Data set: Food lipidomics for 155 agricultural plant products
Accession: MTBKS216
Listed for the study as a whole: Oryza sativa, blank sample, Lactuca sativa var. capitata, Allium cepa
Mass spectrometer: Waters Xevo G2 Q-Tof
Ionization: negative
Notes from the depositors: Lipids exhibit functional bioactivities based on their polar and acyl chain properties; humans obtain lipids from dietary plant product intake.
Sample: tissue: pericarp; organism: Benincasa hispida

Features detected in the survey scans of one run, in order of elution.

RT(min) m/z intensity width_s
4.75 142.879 2.2e2 5
4.75 187.941 2.1e2 8
4.77 777.618 2.8e2 5
4.77 991.539 2.3e2 4
4.77 875.532 2.2e2 5
4.77 101.933 1.8e2 11
4.78 322.716 3.1e2 11
4.78 795.561 2.2e2 2
4.78 691.450 2.2e2 3
4.79 671.466 4.8e2 12
4.79 219.848 2.6e2 5
4.80 439.418 4.8e2 3
4.80 1591.250 2.7e2 4
4.80 106.041 2.5e2 2
4.80 137.009 2.1e2 2
4.80 107.025 2.6e2 5
4.80 934.597 2.0e2 3
4.81 917.611 5.5e2 3
4.81 142.883 2.3e2 6
4.81 955.522 1.8e2 3
4.81 741.539 5.6e2 4
4.81 898.664 4.2e2 6
4.81 845.572 4.1e2 4
4.81 819.551 3.9e2 2
4.82 805.568 4.3e2 5
4.82 130.044 3.1e2 2
4.82 891.652 2.4e2 4
4.82 919.634 2.3e2 2
4.83 904.651 3.9e2 4
4.83 299.201 3.6e2 3
4.84 913.619 6.6e2 5
4.84 854.635 5.5e2 3
4.84 741.552 4.0e2 4
4.84 134.039 3.9e2 5
4.84 770.564 3.8e2 3
4.85 994.490 3.2e2 3
4.85 123.061 2.9e2 3
4.85 998.496 1.9e2 3
4.85 941.529 1.8e2 3
4.85 928.648 4.7e2 5
4.85 148.049 2.5e2 4
4.86 803.559 5.5e2 4
4.86 137.013 3.7e2 3
4.86 121.040 3.1e2 3
4.86 818.635 2.5e2 2
4.86 919.598 2.3e2 3
4.86 844.582 5.6e2 7
4.86 818.560 3.6e2 1
4.86 899.648 3.3e2 2
4.86 801.565 3.1e2 3
4.86 106.043 2.6e2 3
4.86 814.552 2.4e2 2
4.87 508.472 5.6e2 3
4.87 817.564 3.8e2 3
4.87 320.716 3.0e2 3
4.87 909.572 2.8e2 5
4.87 691.433 2.5e2 3
4.87 822.522 2.4e2 2
4.87 843.581 2.3e2 3
4.87 971.544 3.2e2 2
4.88 998.534 3.7e2 2
4.88 651.484 2.6e2 2
4.88 101.934 3.5e2 1
4.88 134.895 4.9e2 2
4.89 997.522 3.4e2 2
4.89 123.057 3.2e2 5
4.89 1017.664 3.1e2 1
4.89 757.560 3.0e2 2
4.89 800.555 2.9e2 1
4.89 713.558 2.3e2 3
4.89 844.609 6.5e2 3
4.89 803.571 3.8e2 4
4.89 874.583 3.6e2 3
4.89 322.708 2.7e2 1
4.89 130.045 1.7e2 2
4.90 862.578 1.8e2 3
4.90 671.460 4.0e2 2
4.90 695.467 3.4e2 3
4.90 440.420 2.7e2 2
4.90 745.553 2.4e2 5
4.90 854.612 5.9e2 1
4.91 951.522 3.3e2 4
4.91 803.547 2.7e2 3
4.91 947.578 2.1e2 3
4.91 146.967 1.8e2 2
4.91 219.845 3.5e2 7
4.91 970.548 2.3e2 2
4.92 691.443 2.0e2 2
4.92 744.568 6.3e2 2
4.92 843.585 2.9e2 2
4.92 715.521 1.8e2 2
4.93 714.498 2.3e2 3
4.93 134.037 2.1e2 4
4.93 824.546 4.4e2 2
4.93 794.561 2.6e2 3
4.93 848.594 2.4e2 2
4.93 672.475 2.0e2 5
4.93 952.520 4.7e2 3
4.93 440.410 3.2e2 2
4.93 778.634 2.8e2 4
4.93 694.459 1.8e2 3
4.94 144.878 3.1e2 2
4.94 940.502 2.3e2 7
4.94 671.475 5.6e2 2
4.94 144.883 3.0e2 7
4.95 714.514 3.5e2 3
4.95 876.626 2.6e2 3
4.95 451.361 2.5e2 2
4.95 529.306 2.8e2 3
4.95 903.650 2.2e2 4
4.96 465.438 2.7e2 1
4.96 804.577 2.1e2 2
4.96 466.440 2.9e2 2
4.96 814.566 4.5e2 2
4.96 739.575 3.0e2 1
4.96 320.721 2.7e2 2
4.96 322.713 2.2e2 5
4.97 956.617 6.4e2 2
4.97 861.641 3.6e2 4
4.97 124.051 3.0e2 1
4.97 691.429 2.4e2 2
4.97 840.664 2.9e2 2
4.97 768.568 2.9e2 2
4.97 887.670 2.4e2 3
4.98 796.634 3.3e2 2
4.98 670.459 3.2e2 4
4.98 847.569 3.0e2 3
4.98 740.572 2.8e2 2
4.98 836.617 1.9e2 4
4.98 957.601 5.4e2 2
4.98 998.529 4.2e2 2
4.98 255.825 3.7e2 1
4.98 142.883 3.1e2 4
4.98 953.519 2.2e2 2
4.98 997.529 1.8e2 4
4.98 861.627 5.6e2 2
4.98 695.471 3.8e2 2
4.98 219.849 2.9e2 3
4.98 134.894 2.0e2 3
4.99 671.457 2.9e2 2
4.99 887.656 2.9e2 4
4.99 148.051 2.1e2 2
4.99 951.521 5.2e2 2
4.99 856.611 4.4e2 4
4.99 697.475 1.9e2 3
5.00 855.589 2.5e2 3
5.00 858.624 2.0e2 2
5.00 159.978 3.1e2 5
5.00 714.517 2.0e2 3
5.01 299.202 3.2e2 3
5.01 106.040 2.5e2 2
5.01 827.559 2.0e2 2
5.01 800.547 3.0e2 2
5.01 137.010 1.8e2 2
5.01 997.701 5.8e2 4
5.01 123.056 4.1e2 1
5.01 802.547 3.3e2 3
5.01 803.568 3.0e2 4
5.01 999.534 1.9e2 2
5.01 127.052 1.8e2 2
5.02 844.607 5.5e2 3
5.02 926.611 3.2e2 2
5.02 740.582 2.1e2 2
5.02 144.879 3.0e2 2
5.02 789.628 2.6e2 2
5.03 854.581 5.1e2 4
5.03 893.667 3.3e2 1
5.03 122.033 2.7e2 2
5.03 825.535 2.3e2 2
5.03 942.505 2.1e2 2
5.03 142.885 1.9e2 2
5.03 952.546 1.8e2 2
5.03 783.561 4.7e2 2
5.03 671.469 4.2e2 4
5.04 998.522 3.0e2 3
5.04 931.634 2.2e2 4
5.04 826.563 2.1e2 2
5.04 824.555 2.1e2 4
5.04 913.663 3.8e2 2
5.04 802.569 3.6e2 2
5.04 695.466 2.7e2 2
5.04 121.039 2.4e2 3
5.05 714.551 3.5e2 3
5.05 1008.515 2.3e2 2
5.05 106.042 2.2e2 5
5.05 893.655 4.3e2 2
5.05 1091.713 4.2e2 2
5.05 951.520 4.2e2 4
5.05 914.680 3.0e2 3
5.05 107.027 2.7e2 2
5.05 946.598 2.6e2 2
5.05 136.050 2.0e2 7
5.05 878.645 1.9e2 2
5.06 772.577 5.4e2 6
5.06 971.519 4.7e2 2
5.06 990.635 3.5e2 2
5.06 828.577 3.5e2 4
5.06 134.036 2.2e2 6
5.06 845.600 2.2e2 5
5.06 927.616 5.9e2 1
5.06 943.640 4.0e2 2
5.06 997.507 3.3e2 4
5.06 320.722 2.9e2 2
5.06 200.857 2.2e2 3
5.06 997.718 2.1e2 2
5.07 782.580 4.6e2 2
5.07 740.586 3.9e2 1
5.07 938.531 2.0e2 2
5.07 134.894 2.1e2 2
5.08 877.657 6.3e2 1
5.08 783.570 3.2e2 2
5.09 756.565 4.7e2 2
5.09 669.447 4.3e2 4
5.09 943.500 4.1e2 3
5.09 713.566 3.1e2 3
5.09 831.596 2.5e2 2
5.09 886.660 2.1e2 4
5.09 107.024 2.1e2 3
5.09 804.572 2.1e2 3
5.10 671.460 4.4e2 3
5.10 136.050 4.0e2 1
5.10 729.551 3.8e2 2
5.10 159.972 3.1e2 2
5.10 731.547 2.7e2 5
5.10 124.051 2.2e2 3
5.10 946.509 1.7e2 2
5.10 637.514 3.3e2 3
5.10 1005.492 2.6e2 2
5.10 790.634 2.0e2 2
5.11 956.532 5.2e2 2
5.11 199.806 4.1e2 3
5.11 142.885 2.6e2 3
5.11 693.452 4.6e2 4
5.11 796.588 3.4e2 4
5.11 876.637 3.0e2 4
5.11 650.376 2.1e2 3
5.11 857.603 2.0e2 3
5.11 893.660 4.8e2 2
5.11 696.469 2.6e2 2
5.12 1019.707 5.1e2 3
5.12 101.934 2.5e2 4
5.12 803.570 2.4e2 3
5.12 867.627 2.2e2 1
5.13 299.205 3.6e2 3
5.13 859.621 3.3e2 3
5.13 943.521 3.3e2 1
5.13 144.879 2.8e2 2
5.13 900.546 1.9e2 3
5.13 999.515 2.4e2 1
5.13 814.600 3.8e2 2
5.13 902.563 3.7e2 2
5.13 730.548 2.9e2 1
5.13 130.041 2.1e2 5
5.13 1020.688 2.1e2 2
5.13 137.010 2.0e2 3
5.14 671.467 5.6e2 8
5.14 102.933 1.9e2 2
5.14 255.822 1.7e2 2
5.14 941.538 4.0e2 1
5.14 972.521 2.2e2 3
5.14 137.035 1.9e2 3
5.14 860.626 1.7e2 4
5.15 858.634 6.1e2 6
5.15 756.556 5.7e2 3
5.15 724.544 4.4e2 2
5.15 322.716 3.4e2 2
5.15 741.586 1.8e2 3
5.16 940.551 4.4e2 4
5.16 219.849 2.8e2 3
5.16 833.612 2.2e2 3
5.16 800.549 2.2e2 4
5.16 714.513 2.2e2 3
5.16 841.582 6.2e2 3
5.16 600.533 3.4e2 2
5.16 696.459 3.1e2 1
5.16 856.595 4.4e2 1
5.16 942.510 4.0e2 2
5.17 134.892 2.5e2 1
5.17 792.543 4.1e2 4
5.17 144.882 2.4e2 4
5.18 199.804 4.0e2 5
5.18 136.055 1.8e2 8
5.18 485.289 1.7e2 5
5.19 860.608 2.7e2 8
5.19 952.528 2.6e2 5
5.19 142.882 2.5e2 5
5.20 514.291 5.0e2 4
5.20 781.588 2.9e2 8
5.20 730.538 2.9e2 3
5.20 137.012 1.8e2 9
5.20 101.933 1.7e2 9
5.21 441.396 6.0e2 7
5.21 856.651 5.7e2 4
5.21 885.542 4.5e2 5
5.21 463.384 4.4e2 3
5.21 322.717 3.1e2 12
5.25 937.820 6.6e2 6
5.25 958.537 4.4e2 9
5.25 134.896 2.3e2 6
5.25 1019.571 2.3e2 8
5.28 1001.563 6.4e2 6
5.28 1026.570 3.7e2 7
5.28 1071.373 3.5e2 8
5.28 1055.498 2.7e2 7
5.28 1013.574 2.5e2 6
5.31 1055.564 6.3e2 5
5.31 1031.561 3.7e2 10
5.31 967.539 3.2e2 5
5.31 903.694 1.8e2 6
5.35 784.582 6.2e2 4
5.35 770.581 5.2e2 12
5.35 123.054 2.0e2 8
5.36 804.642 2.5e2 2
5.36 1006.523 1.8e2 5
5.37 997.548 4.5e2 3
5.37 928.699 1.9e2 2
5.38 695.470 3.8e2 7
5.38 967.565 3.5e2 3
5.39 815.586 1.8e2 2
5.39 784.572 6.3e2 2
5.39 299.206 4.6e2 1
5.39 928.504 3.3e2 2
5.39 690.574 2.6e2 3
5.39 989.491 2.2e2 4
5.39 691.437 1.9e2 2
5.39 136.050 1.8e2 1
5.39 858.609 4.4e2 2
5.39 870.603 3.6e2 2
5.39 106.039 2.1e2 12
5.39 159.975 1.9e2 3
5.39 137.010 1.8e2 2
5.40 784.588 4.3e2 2
5.40 844.594 5.3e2 4
5.40 840.584 3.6e2 2
5.41 997.535 6.3e2 2
5.41 1052.485 2.0e2 2
5.41 101.936 2.0e2 3
5.41 671.452 4.1e2 1
5.41 670.445 3.8e2 1
5.41 320.713 3.3e2 3
5.41 841.576 2.8e2 2
5.41 772.590 2.7e2 2
5.41 802.562 2.6e2 2
5.41 880.635 2.5e2 3
5.41 110.037 1.8e2 2
5.41 700.600 5.4e2 5
5.41 142.880 3.8e2 2
5.41 940.664 2.6e2 2
5.41 123.057 2.3e2 6
5.41 699.498 1.9e2 2
5.41 124.054 1.8e2 4
5.42 299.200 5.3e2 1
5.42 914.676 3.8e2 3
5.42 858.622 3.4e2 1
5.42 781.601 3.1e2 4
5.42 803.552 1.9e2 2
5.42 911.689 1.8e2 2
5.42 986.647 5.2e2 4
5.43 674.572 2.2e2 1
5.43 672.468 2.1e2 3
5.43 914.692 4.0e2 3
5.43 467.446 3.9e2 3
5.43 940.541 3.8e2 2
5.43 199.805 2.7e2 3
5.43 116.930 1.7e2 2
5.44 144.883 3.6e2 2
5.44 909.682 2.9e2 3
5.44 144.921 2.6e2 1
5.44 671.467 5.0e2 3
5.44 1004.508 3.3e2 4
5.44 705.583 2.8e2 3
5.44 148.052 2.4e2 4
5.44 987.652 2.1e2 1
5.44 890.669 3.2e2 4
5.44 136.053 2.9e2 3
5.45 672.566 6.1e2 6
5.45 674.561 3.2e2 3
5.46 938.659 5.7e2 4
5.46 825.664 6.3e2 3
5.46 523.487 2.0e2 3
5.47 797.591 6.3e2 2
5.47 322.713 2.9e2 4
5.47 704.585 2.9e2 4
5.47 864.633 2.8e2 2
5.47 134.898 1.8e2 4
5.47 195.810 5.2e2 3
5.47 299.198 3.9e2 2
5.47 798.577 2.6e2 4
5.47 182.842 2.5e2 2
5.47 940.557 2.2e2 4
5.48 159.977 2.6e2 3
5.48 1051.742 4.4e2 2
5.49 494.467 6.4e2 4
5.49 824.673 4.0e2 1
5.50 784.589 5.5e2 6
5.50 1077.707 5.0e2 3
5.50 695.464 4.6e2 3
5.50 299.202 4.2e2 6
5.50 693.453 3.5e2 8
5.50 691.418 2.2e2 6
